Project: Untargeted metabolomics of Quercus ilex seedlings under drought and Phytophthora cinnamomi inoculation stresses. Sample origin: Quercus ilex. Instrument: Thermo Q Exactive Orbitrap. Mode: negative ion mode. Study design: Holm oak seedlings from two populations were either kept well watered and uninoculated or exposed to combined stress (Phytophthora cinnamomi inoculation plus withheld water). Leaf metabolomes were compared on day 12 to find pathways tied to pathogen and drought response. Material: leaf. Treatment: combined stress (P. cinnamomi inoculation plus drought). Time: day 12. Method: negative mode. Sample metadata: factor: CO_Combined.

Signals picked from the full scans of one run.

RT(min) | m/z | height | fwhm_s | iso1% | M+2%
4.80 | 164.957 | 2.7e6 | 15 | - | -
4.80 | 239.092 | 1.3e6 | 3 | 14 | -
4.80 | 517.192 | 9.6e5 | 2 | 29 | -
4.80 | 405.080 | 8.0e5 | 3 | 19 | -
4.80 | 447.151 | 3.6e6 | 3 | 21 | -
4.80 | 407.098 | 3.2e6 | 2 | 21 | -
4.80 | 174.956 | 2.4e6 | 17 | - | -
4.80 | 443.156 | 2.3e6 | 2 | 22 | -
4.80 | 221.082 | 2.1e6 | 3 | 12 | -
4.81 | 541.192 | 3.7e6 | 2 | 28 | -
4.81 | 307.085 | 3.3e6 | 3 | 13 | 5
4.81 | 627.229 | 2.6e6 | 2 | 31 | 8
4.81 | 587.198 | 1.9e6 | 2 | 32 | -
4.81 | 333.061 | 1.6e6 | 3 | 15 | -
4.81 | 385.114 | 1.5e6 | 5 | 20 | 10
4.81 | 621.197 | 1.4e6 | 2 | 28 | 11
4.81 | 508.101 | 8.4e5 | 3 | 68 | -
4.81 | 1017.210 | 8.2e5 | 3 | 51 | 19
4.81 | 417.140 | 8.0e5 | 2 | 29 | -
4.82 | 299.077 | 7.9e5 | 3 | 17 | -
4.82 | 465.104 | 7.5e5 | 4 | 25 | -
4.82 | 948.588 | 3.5e6 | 5 | - | -
4.83 | 986.084 | 2.9e6 | 4 | 95 | -
4.83 | 561.140 | 2.1e6 | 3 | 33 | 8
4.83 | 104.125 | 2.1e6 | 3 | - | -
4.83 | 104.181 | 1.8e6 | 3 | - | -
4.83 | 104.179 | 1.5e6 | 2 | - | -
4.83 | 104.234 | 8.7e5 | 3 | - | -
4.83 | 104.237 | 8.3e5 | 4 | - | -
4.84 | 307.009 | 1.4e6 | 3 | 12 | -
4.85 | 104.123 | 1.7e6 | 3 | - | -
4.85 | 425.085 | 1.4e6 | 3 | 19 | -
4.85 | 729.146 | 4.8e6 | 3 | 42 | 11
4.85 | 263.059 | 4.2e6 | 3 | 11 | 7
4.85 | 104.123 | 1.7e6 | 4 | - | -
4.85 | 395.096 | 1.1e6 | 3 | 16 | -
4.86 | 948.086 | 3.6e6 | 5 | 51 | -
4.86 | 407.109 | 2.4e6 | 2 | 22 | -
4.86 | 431.192 | 1.2e6 | 3 | 24 | -
4.86 | 543.041 | 1.0e6 | 3 | 61 | -
